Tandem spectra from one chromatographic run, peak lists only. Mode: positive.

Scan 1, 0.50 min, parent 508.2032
167.0895 (122) | 166.0864 (999) | 149.0594 (58)
131.0489 (33) | 121.0840 (78) | 120.0807 (883)
103.0538 (21)

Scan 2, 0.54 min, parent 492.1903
310.1255 (32) | 292.1223 (22) | 167.0897 (121)
166.0861 (999) | 149.0595 (71) | 131.0511 (39)
121.0834 (110) | 120.0803 (943)

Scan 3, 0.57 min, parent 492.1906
310.1300 (49) | 292.1143 (43) | 264.1225 (40)
167.0897 (152) | 166.0864 (714) | 159.0770 (33)
149.0589 (42) | 148.0631 (22) | 147.0483 (21)
131.0517 (52) | 127.0403 (28) | 121.0814 (75)
120.0805 (999) | 103.0552 (35)

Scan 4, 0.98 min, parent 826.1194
624.0344 (21) | 623.0322 (144) | 622.0284 (999)
205.0970 (150) | 189.0738 (30) | 188.0705 (246)

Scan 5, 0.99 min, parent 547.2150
341.0247 (21) | 206.1005 (36) | 205.0976 (283)
189.0733 (122) | 188.0712 (999) | 188.0301 (21)
146.0602 (141)

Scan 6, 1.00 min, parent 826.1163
624.0350 (22) | 623.0314 (133) | 622.0288 (999)
206.0999 (24) | 205.0975 (148) | 189.0750 (35)
188.0704 (279)

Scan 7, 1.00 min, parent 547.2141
341.0157 (23) | 206.1003 (36) | 205.0990 (252)
189.0746 (161) | 188.0702 (999) | 159.0905 (44)
147.0638 (21) | 147.0467 (22) | 146.0594 (116)
144.0816 (30) | 132.0810 (22)

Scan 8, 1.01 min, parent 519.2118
337.1010 (43) | 206.0998 (31) | 205.0975 (271)
189.0728 (125) | 188.0699 (999) | 177.0540 (43)
170.0611 (22) | 159.0946 (34) | 155.0812 (31)
146.0593 (103)

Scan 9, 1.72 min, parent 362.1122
318.0400 (29) | 255.0392 (49) | 237.0278 (217)
219.0175 (163) | 201.0069 (83) | 170.9953 (24)
164.0770 (22) | 163.0753 (202) | 146.9966 (43)
132.0523 (119) | 131.0486 (999) | 131.0180 (22)
128.9866 (32) | 127.0390 (37) | 116.9830 (29)
110.9779 (30) | 105.0327 (24) | 103.0539 (113)
98.9749 (45) | 85.0286 (21)

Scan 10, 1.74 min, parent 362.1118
318.0465 (31) | 255.0367 (55) | 240.0339 (21)
237.0282 (236) | 222.0186 (28) | 219.0183 (148)
201.0076 (73) | 164.0795 (36) | 163.0750 (225)
146.9963 (28) | 145.0483 (28) | 132.0549 (86)
131.0491 (999) | 128.9866 (43) | 116.9846 (23)
110.9749 (26) | 103.0539 (176) | 98.9759 (52)

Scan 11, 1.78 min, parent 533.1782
401.1049 (46) | 400.1007 (145) | 399.0973 (999)
382.0961 (64) | 381.0848 (158) | 366.0678 (62)
365.1159 (62) | 363.0768 (191) | 362.1103 (239)
351.0768 (76) | 333.0662 (88) | 321.0644 (99)
315.0598 (45) | 273.0545 (43) | 272.0742 (247)
255.0370 (160) | 240.0324 (48) | 238.0342 (86)
237.0278 (841) | 220.0201 (57) | 219.0169 (523)
209.0564 (44) | 201.0054 (198) | 200.0514 (43)
189.0099 (90) | 164.0786 (68) | 163.0757 (294)
158.9944 (61) | 145.0499 (55) | 132.0497 (63)
131.0496 (410) | 127.0355 (104) | 98.9749 (51)
97.0301 (85) | 87.0453 (49) | 85.0267 (51)

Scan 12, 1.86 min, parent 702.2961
400.0982 (21) | 399.0955 (106) | 381.0757 (21)
366.1230 (35) | 365.1201 (999) | 362.1114 (129)
360.1622 (26) | 272.0742 (86) | 237.0268 (22)
180.0867 (23) | 164.0771 (37) | 163.0752 (341)
145.0480 (32) | 131.0489 (196)

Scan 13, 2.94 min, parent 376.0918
288.0512 (24) | 287.0420 (108) | 279.0381 (22)
255.0370 (28) | 237.0275 (155) | 219.0174 (81)
201.0049 (29) | 197.1275 (21) | 196.0700 (31)
195.0650 (205) | 185.0427 (100) | 178.0585 (110)
177.0546 (999) | 163.0379 (24) | 161.0125 (36)
149.0592 (65) | 146.0293 (32) | 145.0284 (254)
128.9852 (24) | 117.0335 (58)

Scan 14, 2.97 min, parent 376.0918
287.0432 (105) | 269.0248 (21) | 237.0282 (134)
219.0129 (65) | 201.0099 (25) | 196.0691 (29)
195.0651 (143) | 185.0392 (120) | 178.0573 (147)
177.0547 (999) | 177.0043 (34) | 158.9996 (27)
149.0584 (50) | 145.0286 (282) | 128.9835 (26)
117.0333 (61) | 98.9749 (25)

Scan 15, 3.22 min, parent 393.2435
356.7132 (57) | 309.0683 (63) | 291.0540 (68)
215.0672 (290) | 194.0918 (49) | 193.0872 (258)
184.0481 (102) | 162.0629 (140) | 161.0598 (999)
134.0684 (73) | 133.0641 (340) | 110.0700 (58)
105.0670 (76)

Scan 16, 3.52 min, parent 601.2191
526.1833 (85) | 473.1805 (96) | 472.1747 (173)
435.1536 (144) | 380.1161 (276) | 369.1509 (84)
352.1244 (145) | 328.1031 (86) | 327.1075 (175)
326.1059 (999) | 308.0935 (80) | 296.1414 (55)
295.1428 (66) | 294.1342 (250) | 292.1147 (60)
271.0494 (70) | 270.0428 (719) | 266.1126 (64)
258.0444 (80) | 251.1471 (58) | 231.0442 (114)
177.0532 (125) | 177.0322 (112) | 173.0926 (65)
127.0421 (55)

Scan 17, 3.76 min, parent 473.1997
473.2018 (139) | 312.1502 (172) | 311.1464 (999)
249.1481 (23) | 129.0996 (29) | 125.0975 (24)
86.0967 (28)

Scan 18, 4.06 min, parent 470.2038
178.0583 (123) | 177.0547 (999) | 149.0580 (29)
146.0331 (28) | 145.0292 (237) | 131.0470 (27)

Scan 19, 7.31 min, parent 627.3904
627.3875 (617) | 625.0374 (192) | 624.0357 (999)
542.0043 (53) | 337.1076 (64)

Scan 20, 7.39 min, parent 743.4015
601.5235 (93) | 600.5053 (113) | 599.5037 (176)
573.4908 (41) | 485.3721 (65) | 484.3729 (385)
483.3693 (999) | 483.2859 (46) | 313.2735 (111)
227.1268 (57) | 189.1118 (114) | 171.1025 (95)
125.0964 (79)

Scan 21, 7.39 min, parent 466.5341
466.5347 (999)

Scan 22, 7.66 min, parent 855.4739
855.4722 (999) | 684.3690 (12) | 683.3654 (41)
575.2352 (21) | 510.3878 (12) | 509.3885 (24)
501.2263 (14) | 499.3395 (26) | 492.3719 (22)
436.2176 (17) | 340.2906 (24) | 339.2928 (44)
338.2833 (15) | 337.2727 (25) | 283.0203 (13)
246.1374 (12) | 245.1388 (66) | 229.1427 (25)
228.1351 (13) | 227.1272 (63)

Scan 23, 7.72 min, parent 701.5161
577.5076 (96) | 576.5081 (458) | 575.5061 (999)
575.4158 (43) | 574.4937 (179) | 573.4874 (456)
561.4931 (47) | 319.2600 (39) | 313.2726 (65)
263.2381 (52) | 261.2267 (62) | 239.2385 (87)
184.0732 (100) | 183.0405 (120) | 161.1331 (38)
159.1218 (37) | 149.1344 (49) | 123.1189 (49)
109.1001 (43) | 95.0864 (38)

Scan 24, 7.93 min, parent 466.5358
466.5358 (999) | 341.2977 (37) | 340.2940 (203)
339.2888 (947) | 265.2501 (44) | 247.2442 (42)
242.2885 (22) | 201.0529 (46) | 183.0426 (75)
155.0106 (101) | 149.1334 (33) | 135.1167 (64)
127.0155 (100) | 121.1006 (39) | 109.1031 (40)
107.0848 (21) | 98.9845 (52) | 95.0850 (44)

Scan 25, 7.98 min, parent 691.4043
691.4026 (999) | 595.4728 (14) | 529.3480 (11)
520.2974 (49) | 519.2938 (105) | 510.2619 (13)
509.2632 (64) | 497.3063 (11) | 414.1862 (17)
413.1795 (110) | 376.2477 (16) | 335.2558 (14)
185.0761 (16) | 184.0738 (320) | 121.1029 (13)

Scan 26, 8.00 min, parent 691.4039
691.4062 (999) | 520.2983 (31) | 519.2873 (60)
510.2755 (15) | 509.2595 (61) | 414.1864 (38)
413.1776 (111) | 339.2889 (24) | 337.2759 (18)
337.1075 (16) | 335.2671 (16) | 185.0772 (28)
184.0733 (417)

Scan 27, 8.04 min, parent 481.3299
481.3289 (999) | 339.2916 (546) | 155.0089 (148)

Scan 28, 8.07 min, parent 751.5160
751.5182 (999) | 749.5032 (110) | 749.4506 (65)
749.3862 (50) | 629.5099 (24) | 624.4969 (26)
623.5016 (47) | 605.4011 (28) | 601.5151 (25)
493.3824 (26) | 489.3558 (34) | 339.2860 (24)
313.2693 (27) | 184.0735 (140) | 148.9973 (61)
133.0868 (28)

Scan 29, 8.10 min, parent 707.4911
707.4925 (999) | 578.5195 (23) | 365.1060 (45)
339.2923 (23) | 291.2346 (21) | 184.0749 (59)
121.0631 (21)

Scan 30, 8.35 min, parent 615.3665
613.4085 (999) | 613.2933 (39) | 514.3593 (26)
491.3676 (28) | 490.3603 (233) | 489.3567 (693)
336.2623 (33) | 335.2519 (31) | 261.2220 (65)
229.1434 (92) | 183.0403 (31) | 173.1212 (63)
155.1047 (55) | 155.0085 (30) | 135.1192 (31)
121.0990 (27) | 119.0849 (36) | 109.1011 (130)
95.0862 (40)

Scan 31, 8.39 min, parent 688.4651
685.4672 (31) | 565.4084 (35) | 563.3932 (35)
549.5007 (35) | 527.4094 (30) | 526.4092 (61)
509.4070 (39) | 508.4005 (64) | 340.2915 (60)
339.2908 (185) | 337.2756 (53) | 265.2535 (84)
244.1564 (132) | 229.1408 (44) | 226.1433 (76)
185.0783 (82) | 184.0733 (999) | 170.1192 (63)
152.1079 (50) | 124.9974 (40) | 124.1126 (67)

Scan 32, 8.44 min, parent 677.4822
677.4835 (999) | 675.4380 (21) | 576.5126 (12)
550.4987 (13) | 549.4842 (26) | 339.2899 (21)
337.1075 (12) | 185.0781 (27) | 184.0735 (251)

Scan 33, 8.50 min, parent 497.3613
497.3624 (999) | 495.5697 (102) | 495.3197 (49)
494.5670 (92) | 109.1021 (42)

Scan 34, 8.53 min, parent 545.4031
545.4022 (999) | 319.2256 (32)

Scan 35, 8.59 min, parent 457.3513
457.3513 (999) | 125.0963 (38)

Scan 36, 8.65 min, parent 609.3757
484.3718 (271) | 483.3699 (999) | 482.3950 (96)
481.3905 (307) | 396.2459 (55) | 313.2749 (183)
255.0382 (54) | 239.2394 (85) | 227.1150 (70)
189.1145 (167) | 183.0407 (114) | 171.1034 (116)
153.0915 (57) | 125.0958 (271) | 111.1200 (54)
97.0999 (99)

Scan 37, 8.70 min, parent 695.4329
695.4366 (999) | 693.4501 (21) | 601.5373 (19)
599.5009 (17) | 598.4872 (13) | 597.4824 (19)
595.4783 (13) | 575.5060 (26) | 574.4951 (45)
573.4896 (202) | 573.4128 (11) | 551.5060 (12)
533.3743 (13) | 524.3318 (32) | 523.3237 (90)
413.1796 (70) | 339.2897 (22) | 335.2547 (27)
317.2479 (13) | 313.2752 (15) | 261.2221 (27)
239.2339 (17) | 173.1213 (11) | 135.1181 (25)
133.1010 (30) | 121.1001 (16) | 95.0870 (14)

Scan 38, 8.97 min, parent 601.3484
601.3460 (816) | 599.4979 (50) | 599.4063 (30)
494.3548 (46) | 493.3530 (142) | 477.3451 (52)
476.3426 (389) | 475.3403 (999) | 461.2669 (22)
455.3672 (43) | 454.3591 (37) | 453.3551 (193)
444.2527 (23) | 443.2533 (138) | 415.2247 (31)
345.1041 (92) | 167.0050 (23) | 150.0060 (27)
149.1330 (32) | 148.9984 (356) | 123.1173 (26)
111.1161 (24) | 109.1022 (45) | 95.0846 (77)

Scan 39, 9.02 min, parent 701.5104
699.4413 (162) | 601.5171 (23) | 577.5138 (53)
576.5075 (278) | 575.5043 (679) | 574.4905 (101)
573.4873 (269) | 389.2310 (28) | 337.2746 (38)
335.2561 (24) | 333.2015 (24) | 314.2768 (25)
313.2752 (88) | 263.2369 (38) | 261.2232 (20)
239.2357 (44) | 185.0771 (56) | 184.0736 (999)
183.0421 (73) | 121.1017 (22) | 109.1008 (37)
95.0861 (31)

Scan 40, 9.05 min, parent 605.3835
602.5214 (54) | 602.3616 (47) | 483.3879 (21)
481.3798 (39) | 480.3783 (264) | 479.3728 (999)
339.2818 (20) | 266.2568 (29) | 265.2535 (91)
247.2451 (38) | 215.1283 (60) | 183.0438 (53)
159.1003 (51) | 155.0097 (31) | 141.0902 (103)
135.1174 (22) | 95.0865 (131)

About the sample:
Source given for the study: food metagenome
Mass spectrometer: maXis
Sample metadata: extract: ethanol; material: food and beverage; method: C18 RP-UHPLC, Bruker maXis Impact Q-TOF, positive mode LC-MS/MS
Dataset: Global Foodomics dataset 3500
